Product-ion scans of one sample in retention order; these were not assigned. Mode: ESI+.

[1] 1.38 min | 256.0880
BIG PEAKS [> 20 %]: [107.049, 107.056, 132.066]
MID-SIZE PEAKS [5–20 %]: [72.044, 77.041, 79.055, 82.070, 85.035, 87.044, 88.073, 97.029, 99.065, 108.050, 108.058, 114.052, 132.077, 133.069, 140.075, 152.020, 157.065, 165.056, 165.105, 167.084]
SMALL PEAKS [≤ 5 %]: [103.046, 114.060, 122.933, 124.097, 124.113, 148.038, 157.001, 163.081, 175.119, 178.159, 196.122, 196.131, 238.116]

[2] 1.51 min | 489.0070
BIG PEAKS [> 20 %]: [253.011, 259.020, 274.987, 412.974, 471.022]
MID-SIZE PEAKS [5–20 %]: [231.013, 235.000, 258.088, 278.991, 368.998, 371.973, 384.977, 384.998, 443.005, 472.029, 472.043]
SMALL PEAKS [≤ 5 %]: [100.119, 216.139, 226.998, 232.156, 236.004, 258.977, 290.963, 314.983, 347.005, 350.091, 350.967, 350.993, 368.962, 368.974, 379.144, 385.979, 396.927, 399.204, 462.070, 471.234]

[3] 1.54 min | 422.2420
BIG PEAKS [> 20 %]: [100.113, 231.010, 231.022]
MID-SIZE PEAKS [5–20 %]: [83.086, 101.116, 126.091, 126.097, 187.025, 187.035, 205.944, 213.010, 232.018, 233.926, 243.209, 244.155, 258.094, 329.033, 406.211]
SMALL PEAKS [≤ 5 %]: [86.972, 115.008, 127.005, 128.982, 132.987, 154.960, 154.967, 175.120, 202.079, 230.998, 242.089, 258.132, 271.060, 283.135, 296.115, 318.962, 343.948, 406.195]

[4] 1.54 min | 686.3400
BIG PEAKS [> 20 %]: [232.158, 495.034, 495.064]
MID-SIZE PEAKS [5–20 %]: [182.120, 214.142, 233.160, 289.110, 365.226, 379.339, 423.895, 426.880, 452.005, 495.074, 496.038, 497.024, 524.859, 533.897, 641.614, 669.289]
SMALL PEAKS [≤ 5 %]: [215.038, 410.036, 424.093, 435.090, 496.049, 498.927, 535.703, 627.260]

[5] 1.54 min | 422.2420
BIG PEAKS [> 20 %]: [100.111, 100.117, 231.018]
MID-SIZE PEAKS [5–20 %]: [126.091, 133.021, 187.038, 213.008, 244.153, 328.989]
SMALL PEAKS [≤ 5 %]: [83.089, 101.108, 101.120, 115.011, 138.035, 150.092, 151.010, 154.957, 154.970, 205.047, 211.909, 219.034, 230.025, 237.038, 241.000, 244.041, 252.062, 262.171, 263.023, 302.109, 306.060, 332.141, 332.817, 382.107, 390.174]

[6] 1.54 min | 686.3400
BIG PEAKS [> 20 %]: [232.156, 495.039]
MID-SIZE PEAKS [5–20 %]: [100.117, 211.006, 214.145, 222.994, 241.002, 274.164, 314.938, 385.957, 422.974, 431.870, 496.042, 570.143, 622.917, 622.942, 640.963, 668.256, 669.283]
SMALL PEAKS [≤ 5 %]: [374.965, 424.986, 442.826, 494.896, 543.990, 551.643, 619.146]

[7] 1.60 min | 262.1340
BIG PEAKS [> 20 %]: [244.155]
MID-SIZE PEAKS [5–20 %]: [96.045, 97.029, 112.112, 115.040, 127.040, 144.067, 226.144, 245.160]
SMALL PEAKS [≤ 5 %]: [162.079]

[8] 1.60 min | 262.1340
BIG PEAKS [> 20 %]: [244.154]
MID-SIZE PEAKS [5–20 %]: [96.045, 97.029, 115.039, 127.039, 144.066, 162.077, 226.144, 245.158]
SMALL PEAKS [≤ 5 %]: [112.113, 126.055, 127.046]

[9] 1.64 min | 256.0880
BIG PEAKS [> 20 %]: [85.030, 107.043, 107.051, 107.058, 132.066]
MID-SIZE PEAKS [5–20 %]: [72.041, 77.041, 103.056, 108.054, 114.053, 115.040, 132.076, 150.094]
SMALL PEAKS [≤ 5 %]: [72.048, 79.056, 87.989, 102.056, 108.060, 115.064, 123.054, 124.113, 131.075, 140.067, 150.057, 173.975, 238.143]

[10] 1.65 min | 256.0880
BIG PEAKS [> 20 %]: [107.047, 107.054, 132.060, 132.070]
MID-SIZE PEAKS [5–20 %]: [72.048, 79.059, 81.005, 85.029, 97.030, 98.062]
SMALL PEAKS [≤ 5 %]: [72.040, 77.038, 79.049, 81.072, 83.952, 86.036, 111.083, 114.052, 127.051, 133.070, 139.075, 139.087, 140.069, 143.030, 159.090, 160.058, 212.123, 220.914]

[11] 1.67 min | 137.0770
BIG PEAKS [> 20 %]: [95.056, 95.064, 96.060, 96.069]
MID-SIZE PEAKS [5–20 %]: [51.026, 68.055, 94.071, 107.050, 121.074, 121.084]

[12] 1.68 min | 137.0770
BIG PEAKS [> 20 %]: [95.057, 95.066, 96.070]
MID-SIZE PEAKS [5–20 %]: [55.936, 66.035, 81.045, 81.071, 91.057, 93.058, 96.964, 97.071, 107.066, 109.085, 121.077, 123.086]
SMALL PEAKS [≤ 5 %]: [65.036, 94.067, 121.069, 122.082]

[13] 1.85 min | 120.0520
BIG PEAKS [> 20 %]: [77.039, 91.055, 103.052, 103.058]
MID-SIZE PEAKS [5–20 %]: [65.040, 92.056, 102.045, 104.056, 118.066]
SMALL PEAKS [≤ 5 %]: [50.015, 66.046, 78.043, 92.051, 93.056, 104.064, 105.061]

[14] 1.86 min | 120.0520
BIG PEAKS [> 20 %]: [77.038, 91.055, 103.055]
MID-SIZE PEAKS [5–20 %]: [102.047, 104.064]
SMALL PEAKS [≤ 5 %]: [78.044, 78.053, 92.060, 93.055, 93.066, 118.061]

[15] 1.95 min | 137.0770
BIG PEAKS [> 20 %]: [55.937, 95.061]
MID-SIZE PEAKS [5–20 %]: [81.047, 82.064, 83.071, 91.057, 92.054, 94.066, 95.070, 96.065, 96.072, 108.084, 109.083, 121.080, 122.082, 123.083, 135.062]
SMALL PEAKS [≤ 5 %]: [64.019, 68.054, 78.950, 81.036, 83.057, 93.054, 96.079, 96.963, 103.059, 109.074, 118.071, 120.005, 122.058, 123.064]

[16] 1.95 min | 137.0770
BIG PEAKS [> 20 %]: [95.062, 96.070]
MID-SIZE PEAKS [5–20 %]: [55.935, 65.041, 67.042, 77.042, 79.044, 81.046, 82.059, 92.064, 93.059, 93.065, 94.063, 94.070, 96.074, 96.085, 108.048, 109.083, 110.100, 120.012, 120.054, 121.085, 122.089, 135.094]
SMALL PEAKS [≤ 5 %]: [67.054, 68.050, 69.054, 81.075, 92.050, 94.039, 96.959, 103.022, 108.075, 109.093, 122.084]

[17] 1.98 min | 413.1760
BIG PEAKS [> 20 %]: [152.048, 244.160, 262.171]
MID-SIZE PEAKS [5–20 %]: [108.063, 174.063, 178.967, 229.995, 231.034, 232.030, 239.097, 244.150, 252.032, 253.090, 281.183, 319.135, 328.128]
SMALL PEAKS [≤ 5 %]: [173.973, 212.039, 226.143, 250.090]

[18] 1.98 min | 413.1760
BIG PEAKS [> 20 %]: [152.045, 152.052, 244.157, 245.169, 262.173]
MID-SIZE PEAKS [5–20 %]: [69.036, 84.090, 112.110, 131.050, 137.109, 142.126, 152.077, 153.049, 157.112, 162.042, 164.076, 165.068, 178.968, 179.983, 182.139, 186.921, 202.112, 204.118, 228.054, 251.893, 255.050, 264.097, 281.994, 284.977, 288.142, 292.151, 296.087, 353.091, 357.039, 367.091, 369.085]

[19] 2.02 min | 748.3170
BIG PEAKS [> 20 %]: [244.159, 730.320, 731.319, 748.324]
MID-SIZE PEAKS [5–20 %]: [95.049, 232.153, 568.268, 572.229, 731.378]
SMALL PEAKS [≤ 5 %]: [154.046, 163.063, 245.160, 262.173, 263.179, 270.023, 328.147, 346.108, 406.214, 457.132, 471.197, 472.156, 603.119, 633.146, 664.125, 712.308, 712.326, 713.298, 730.229, 730.268]

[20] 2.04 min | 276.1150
BIG PEAKS [> 20 %]: [96.045, 96.051, 112.042, 178.136, 240.123, 258.139]
MID-SIZE PEAKS [5–20 %]: [55.020, 55.057, 82.971, 97.027, 97.051, 99.006, 104.066, 112.120, 113.033, 117.061, 132.048, 140.143, 141.035, 144.068, 148.032, 151.044, 158.042, 171.084, 185.034, 189.991, 195.003, 212.026, 212.130, 234.136, 240.109, 241.080, 241.125, 249.111, 259.138, 259.159]

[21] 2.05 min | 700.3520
BIG PEAKS [> 20 %]: [232.153, 232.165]
MID-SIZE PEAKS [5–20 %]: [214.141, 214.151, 233.158, 268.095, 314.091, 551.137]
SMALL PEAKS [≤ 5 %]: [215.155, 382.085, 446.189, 475.096, 484.121, 632.673]

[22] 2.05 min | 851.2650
BIG PEAKS [> 20 %]: [851.263]
MID-SIZE PEAKS [5–20 %]: [240.870, 529.094, 541.084, 591.176, 620.046, 627.011, 637.157, 645.978, 710.218]

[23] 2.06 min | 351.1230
BIG PEAKS [> 20 %]: [189.098, 189.108]
MID-SIZE PEAKS [5–20 %]: [107.091, 168.105, 190.104, 199.082, 245.137, 261.046, 262.090, 305.081, 309.067, 315.151, 316.198]
SMALL PEAKS [≤ 5 %]: [99.105, 122.096, 136.991, 163.959, 165.018, 184.075, 187.051, 194.083, 201.088, 211.089, 260.062, 264.110, 264.151, 280.152, 280.163, 292.169, 307.022, 316.185]

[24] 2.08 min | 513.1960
BIG PEAKS [> 20 %]: [164.122, 189.103]
MID-SIZE PEAKS [5–20 %]: [119.095, 174.093, 187.158, 232.159, 245.065, 249.122, 255.119, 302.935, 305.072, 313.064, 335.131, 347.182, 354.174, 373.082, 382.016, 459.268, 494.216]

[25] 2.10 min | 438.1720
BIG PEAKS [> 20 %]: [244.155, 258.136]
MID-SIZE PEAKS [5–20 %]: [96.049, 162.077, 190.131, 216.984, 226.130, 226.141, 245.160, 258.146, 262.164, 276.111, 282.078, 314.179, 402.179, 403.195, 420.184, 420.207, 421.210]
SMALL PEAKS [≤ 5 %]: [73.031, 108.084, 115.086, 140.075, 158.042, 171.085, 172.992, 201.926, 208.138, 227.139, 240.132, 254.935, 271.940, 275.976, 276.146, 276.154, 386.127]

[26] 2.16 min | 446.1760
BIG PEAKS [> 20 %]: [267.062, 305.087]
MID-SIZE PEAKS [5–20 %]: [118.978, 142.092, 151.087, 160.041, 203.054, 214.154, 226.085, 234.082, 236.170, 245.066, 245.982, 248.073, 257.009, 262.168, 267.137, 290.123, 306.088, 311.134, 347.109, 366.155, 368.152, 385.199, 438.016]
SMALL PEAKS [≤ 5 %]: [88.038, 170.015, 185.075, 192.978, 204.059, 214.140, 226.050, 245.055, 259.975, 321.145, 322.072]

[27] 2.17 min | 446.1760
BIG PEAKS [> 20 %]: [305.091]
MID-SIZE PEAKS [5–20 %]: [185.048, 191.073, 200.993, 207.061, 215.058, 221.995, 234.134, 238.993, 245.068, 248.110, 257.101, 272.059, 277.037, 281.976, 286.194, 296.040, 298.145, 300.165, 306.089, 310.971, 312.026, 336.098, 340.974, 366.160, 370.386, 402.171, 428.244]

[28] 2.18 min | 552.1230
BIG PEAKS [> 20 %]: [231.047, 306.059, 334.057]
MID-SIZE PEAKS [5–20 %]: [102.000, 115.036, 130.053, 142.051, 171.087, 185.060, 191.052, 197.089, 202.000, 225.037, 235.019, 269.092, 276.054, 282.137, 289.026, 289.050, 295.115, 304.095, 317.025, 322.107, 372.071, 390.208, 408.666, 423.105, 481.087, 535.128]
SMALL PEAKS [≤ 5 %]: [214.152, 288.163, 299.059, 304.061, 342.004, 359.946, 471.485]

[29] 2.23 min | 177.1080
BIG PEAKS [> 20 %]: [95.062, 103.055]
MID-SIZE PEAKS [5–20 %]: [55.052, 71.018, 91.060, 95.055, 102.096, 110.088, 120.084, 132.047, 135.100, 136.080]
SMALL PEAKS [≤ 5 %]: [56.944, 68.050, 79.054, 80.058, 89.040, 91.052, 93.064, 93.077, 105.068, 107.051, 107.064, 117.933, 136.067, 145.059, 147.092, 149.104, 150.045, 160.088, 162.090]

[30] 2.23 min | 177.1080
BIG PEAKS [> 20 %]: [95.056, 95.063, 134.100]
MID-SIZE PEAKS [5–20 %]: [55.934, 78.034, 83.082, 89.944, 91.060, 96.050, 96.061, 105.067, 105.074, 108.077, 117.058, 119.032, 119.051, 119.072, 120.084, 127.076, 130.031, 130.059, 132.081, 135.091, 135.110, 136.070, 136.096, 146.090]
SMALL PEAKS [≤ 5 %]: [69.059, 96.067, 117.046, 121.088, 131.053, 131.079, 144.087, 150.107, 160.112]

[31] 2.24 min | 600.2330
BIG PEAKS [> 20 %]: [258.137, 276.147]
MID-SIZE PEAKS [5–20 %]: [97.035, 175.073, 195.087, 206.094, 231.073, 231.087, 236.104, 244.152, 245.057, 245.072, 254.205, 277.190, 318.147, 334.213, 364.191, 376.388, 379.050, 386.172, 389.169, 391.017, 420.193, 427.703, 432.081, 516.147, 540.268, 582.120, 582.232, 582.273, 583.261]

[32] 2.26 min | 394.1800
BIG PEAKS [> 20 %]: [244.155]
MID-SIZE PEAKS [5–20 %]: [226.145, 245.159, 376.200]
SMALL PEAKS [≤ 5 %]: [115.042, 144.065, 214.140, 214.152, 227.148]

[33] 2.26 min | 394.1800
BIG PEAKS [> 20 %]: [244.154]
MID-SIZE PEAKS [5–20 %]: [226.144, 245.158, 376.198]
SMALL PEAKS [≤ 5 %]: [144.065, 178.123, 214.143, 262.171]

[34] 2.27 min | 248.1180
BIG PEAKS [> 20 %]: [81.070, 103.040, 146.075, 148.067, 230.138]
MID-SIZE PEAKS [5–20 %]: [60.050, 72.045, 79.056, 79.062, 84.047, 85.026, 85.033, 102.055, 114.057, 114.067, 119.050, 122.030, 125.068, 125.074, 130.048, 132.068, 133.075, 134.100, 148.042, 148.059, 148.910, 169.988, 170.046, 182.124, 184.116, 187.082, 188.078, 212.127, 212.136, 216.074, 231.116]

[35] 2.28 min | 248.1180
BIG PEAKS [> 20 %]: [79.054, 81.072, 85.029, 103.040, 146.076, 148.060, 148.067, 212.127, 230.134, 230.147, 231.145]
MID-SIZE PEAKS [5–20 %]: [74.062, 74.066, 75.050, 79.063, 82.082, 84.038, 95.063, 102.057, 110.094, 114.056, 121.081, 122.094, 125.069, 131.035, 132.062, 132.077, 132.904, 149.061, 158.030, 182.883, 185.083, 188.079, 203.077, 204.061, 212.136]

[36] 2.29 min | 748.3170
BIG PEAKS [> 20 %]: [244.168, 730.317, 731.320, 748.325]
MID-SIZE PEAKS [5–20 %]: [226.127, 244.153, 262.172, 364.203, 386.191, 406.204]
SMALL PEAKS [≤ 5 %]: [112.118, 145.055, 163.057, 229.161, 245.160, 268.982, 363.144, 364.191, 365.210, 440.085, 440.097, 455.980, 476.969, 481.321, 489.704, 503.186, 549.565, 580.974, 602.213, 606.634, 675.217, 710.875, 711.735, 731.351]

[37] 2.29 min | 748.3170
BIG PEAKS [> 20 %]: [244.156, 730.312, 731.318, 748.317]
MID-SIZE PEAKS [5–20 %]: [244.147, 444.214, 599.076, 731.360]
SMALL PEAKS [≤ 5 %]: [163.066, 172.051, 226.143, 232.159, 245.056, 245.167, 262.160, 263.173, 282.134, 297.051, 305.149, 346.188, 364.199, 365.200, 365.215, 385.010, 406.194, 414.032, 424.221, 425.224, 495.309, 551.270, 562.581, 606.265, 694.846, 712.308, 729.305, 733.735]

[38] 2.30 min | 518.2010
BIG PEAKS [> 20 %]: [377.106, 377.121, 378.115]
MID-SIZE PEAKS [5–20 %]: [369.128, 430.093]
SMALL PEAKS [≤ 5 %]: [139.075, 194.115, 208.144, 215.151, 257.155, 318.093, 327.201, 329.038, 347.096, 347.195, 350.162, 359.123, 364.188, 365.180, 393.804, 456.243, 458.219]

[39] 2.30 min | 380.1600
BIG PEAKS [> 20 %]: [148.062, 230.140, 248.116, 363.147]
MID-SIZE PEAKS [5–20 %]: [73.031, 85.033, 98.064, 106.076, 110.070, 112.042, 113.067, 115.005, 122.099, 141.103, 148.053, 157.138, 169.039, 180.085, 186.031, 194.049, 198.097, 200.116, 207.024, 209.095, 212.129, 218.135, 224.105, 231.147, 233.940, 248.100, 280.104, 316.131, 324.992, 362.179, 363.219, 380.158]

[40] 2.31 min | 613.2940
BIG PEAKS [> 20 %]: [118.086, 424.217]
MID-SIZE PEAKS [5–20 %]: [118.094, 212.061, 266.078, 287.026, 294.134, 406.210, 407.211, 478.228, 496.257, 546.150, 586.810]
SMALL PEAKS [≤ 5 %]: [115.888, 117.903, 119.087, 172.135, 244.149, 244.175, 266.063, 297.112, 298.178, 319.059, 346.189, 349.160, 356.950, 366.062, 370.185, 388.213, 410.143, 420.234, 420.870, 498.121, 529.313, 604.700, 604.728]

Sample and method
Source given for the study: cover crops
Study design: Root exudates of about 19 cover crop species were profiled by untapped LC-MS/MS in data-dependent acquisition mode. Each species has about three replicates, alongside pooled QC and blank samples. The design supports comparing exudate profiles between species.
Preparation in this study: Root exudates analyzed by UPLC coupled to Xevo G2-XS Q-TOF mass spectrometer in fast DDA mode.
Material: root exudate
Data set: CoverCrop RootExudates LCMS/MS DDA
